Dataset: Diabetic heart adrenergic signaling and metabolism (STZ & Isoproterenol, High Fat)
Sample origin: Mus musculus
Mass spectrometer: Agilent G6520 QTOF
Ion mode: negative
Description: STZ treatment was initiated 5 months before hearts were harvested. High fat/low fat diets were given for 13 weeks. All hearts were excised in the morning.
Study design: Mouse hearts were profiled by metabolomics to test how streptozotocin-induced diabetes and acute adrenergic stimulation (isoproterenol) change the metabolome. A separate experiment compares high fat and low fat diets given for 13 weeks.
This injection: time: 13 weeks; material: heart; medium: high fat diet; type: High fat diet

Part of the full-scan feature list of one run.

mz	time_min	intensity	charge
322.028	19.59	7.9e3	-
709.081	19.59	6.3e3	1
323.012	19.64	4.7e4	1
304.045	19.64	7.5e3	-
611.118	19.65	2.0e5	1
305.052	19.65	1.7e4	2
633.099	19.67	2.3e4	1
306.059	19.67	1.3e4	1
649.072	19.67	1.1e4	1
288.931	19.74	5.2e3	-
232.911	19.80	1.8e4	-
286.896	19.80	6.1e3	-
154.936	19.82	5.5e3	-
230.983	19.89	7.0e3	-
368.019	19.97	2.0e4	1
383.992	19.97	1.1e4	-
501.987	19.99	1.8e4	1
403.994	19.99	9.5e3	1
731.045	19.99	5.7e3	1
579.963	19.99	5.3e3	1
210.988	19.99	5.3e3	-
346.038	20.00	5.8e5	1
693.089	20.00	8.0e4	1
361.056	20.00	2.3e4	-
424.012	20.00	2.1e4	1
715.070	20.00	1.2e4	1
405.998	20.00	9.8e3	1
134.037	20.00	7.7e3	-
708.107	20.00	6.4e3	1
465.992	20.05	1.3e4	1
558.040	20.05	9.5e3	1
503.976	20.05	8.6e3	1
444.011	20.07	5.3e4	1
481.965	20.07	5.4e3	1
563.961	20.09	6.4e3	-
112.929	20.10	3.1e4	-
194.933	20.15	5.4e3	-
232.891	20.17	5.5e3	-
216.915	20.22	1.6e4	-
236.889	20.25	1.6e4	-
174.935	20.25	1.2e4	-
198.906	20.27	9.0e3	-
254.899	20.30	9.3e3	-
334.861	20.32	6.6e3	-
176.925	20.33	1.0e4	-
296.855	20.53	7.0e3	-
314.872	20.57	9.5e3	-
234.900	20.81	1.5e4	-
294.865	20.85	6.5e3	-
312.874	20.86	9.2e3	1
252.909	20.86	5.8e3	-
306.059	21.03	5.7e3	1
232.910	21.25	2.2e4	-
286.896	21.28	7.2e3	1
509.069	21.35	9.4e3	1
272.867	21.38	1.2e4	-
362.032	21.39	5.5e4	1
194.893	21.39	2.1e4	-
134.885	21.39	6.0e3	-
710.066	21.43	1.3e4	1
384.975	21.51	1.6e4	1
406.983	21.51	1.5e4	-
424.997	21.53	2.6e4	-
1065.075	21.53	6.8e3	-
580.947	21.53	5.4e3	-
695.058	21.54	1.2e5	1
444.992	21.54	7.2e3	-
347.023	21.56	7.0e5	1
369.003	21.56	4.0e4	-
1043.094	21.59	1.1e4	1
580.946	21.59	5.9e3	-
717.038	21.61	2.1e4	1
697.062	21.61	8.4e3	1
733.012	21.61	8.1e3	-
502.971	21.63	2.3e4	-
135.021	21.63	9.2e3	-
370.006	21.63	5.8e3	-
210.988	21.64	6.5e3	1
562.936	21.64	5.2e3	1
503.973	21.68	5.3e3	-
404.978	21.71	6.2e3	-
446.945	21.79	2.6e4	1
194.894	21.81	4.9e4	-
136.882	21.81	6.3e3	-
272.868	21.83	2.5e4	1
134.885	21.83	1.7e4	-
176.884	21.84	1.1e4	1
195.893	21.84	9.5e3	-
116.920	21.84	7.8e3	-
350.843	21.84	5.2e3	-
289.052	21.96	6.3e4	1
271.042	21.98	5.2e4	1
405.053	21.98	8.5e3	1
155.036	21.98	5.2e3	-
336.002	21.99	8.4e3	1
662.129	22.01	2.5e4	1
588.119	22.01	9.3e3	1
330.559	22.01	7.7e3	2
298.054	22.03	2.8e5	1
597.121	22.03	2.1e4	1
358.018	22.03	2.0e4	1
320.035	22.03	1.1e4	1
435.993	22.04	8.7e3	1
205.022	22.26	6.7e3	-
378.972	22.32	1.9e4	-
372.952	22.32	5.7e3	1
197.027	22.34	5.4e4	-
191.008	22.34	1.6e4	1
116.017	22.34	1.3e4	-
300.997	22.34	1.2e4	1
111.000	22.34	5.4e3	-
426.001	23.95	5.6e4	1
447.981	23.95	7.6e3	1
308.490	24.58	1.3e4	2
462.045	24.60	8.3e4	1
230.516	24.60	2.8e4	2
484.025	24.60	1.1e4	1
260.498	24.60	6.3e3	2
208.522	24.61	5.3e3	2
292.875	24.66	5.8e3	-
154.936	25.71	1.1e4	-
426.002	26.10	1.7e4	1
336.881	26.22	5.7e3	1
258.906	26.24	7.2e3	-
172.946	26.34	1.5e4	-
286.896	26.50	7.8e3	-
232.911	26.57	2.5e4	-
208.921	26.63	5.6e3	-
289.041	26.80	7.1e3	1
325.015	26.82	1.0e4	1
211.067	26.83	3.1e4	1
93.027	26.83	2.1e4	1
271.086	26.83	1.0e4	1
59.009	26.85	1.0e4	-
591.266	26.87	6.1e3	1
248.959	26.95	5.2e3	-
637.302	26.97	1.5e4	1
285.083	27.02	1.3e4	1
593.277	27.10	1.4e4	1
643.291	27.13	1.1e4	1
519.086	27.17	1.2e4	1
265.133	27.17	9.2e3	1
619.291	27.20	3.0e4	1
465.106	27.26	8.8e3	1
279.217	27.30	2.0e4	1
421.206	27.30	1.3e4	1
325.167	27.35	5.2e3	1
405.136	27.40	6.1e4	1
465.134	27.40	5.8e3	-
441.111	27.41	7.4e4	1
255.218	27.41	2.7e4	1
281.233	27.43	2.6e4	1
595.292	27.46	6.3e3	1
621.307	27.53	7.0e4	1
909.512	27.66	1.6e4	1
283.248	27.70	1.5e4	1
923.468	27.80	4.4e4	1
515.127	27.80	6.3e3	1
461.229	27.81	1.3e4	2
559.447	27.91	5.8e3	-
911.528	28.21	8.9e3	-
888.524	28.31	1.2e4	-
635.182	28.39	4.0e4	1
599.206	28.41	1.8e4	1
885.516	28.48	3.5e5	-
887.522	28.48	5.4e4	-
886.519	28.54	1.8e5	-
762.477	28.69	2.6e4	-
923.470	28.86	5.9e3	-
763.480	28.96	1.3e4	-
788.492	29.29	2.3e4	-
789.496	29.35	1.2e4	-
834.495	29.44	7.4e4	-
836.502	29.47	1.2e4	1
894.554	29.55	7.3e3	-
835.499	29.60	3.9e4	-
829.251	29.80	5.8e3	1
793.275	29.82	5.3e3	-
795.524	30.91	5.2e3	-
862.518	30.93	1.1e4	-
775.515	30.96	6.0e3	-
861.515	31.13	2.1e4	-
794.522	31.21	1.0e4	-
738.476	31.34	1.1e4	1
818.555	31.56	7.1e3	-
747.485	31.61	3.2e4	-
746.482	31.66	6.9e4	-
764.492	31.84	2.7e4	1
772.497	32.24	3.1e4	1
714.478	32.31	1.1e4	-
774.507	32.37	5.7e3	-
715.481	32.37	5.3e3	-
810.497	32.42	1.1e4	-
811.500	32.49	5.5e3	-
741.496	32.50	6.8e3	-
869.574	32.52	7.0e3	-
870.553	32.55	2.1e4	-
740.492	32.57	1.4e4	-
871.555	32.69	1.1e4	-
868.570	32.74	1.3e4	-
887.530	32.77	1.4e4	1
722.482	32.92	2.1e4	-
723.483	33.00	1.1e4	1
749.498	33.18	1.5e4	1
748.497	33.23	2.6e4	-
822.529	33.70	1.0e4	-
846.553	33.71	3.8e4	1
844.563	33.73	2.6e4	1
784.551	33.76	5.9e3	1
726.488	33.80	5.5e3	1
820.534	33.83	2.4e4	1
725.484	33.85	8.1e3	-
848.555	33.88	5.9e3	-
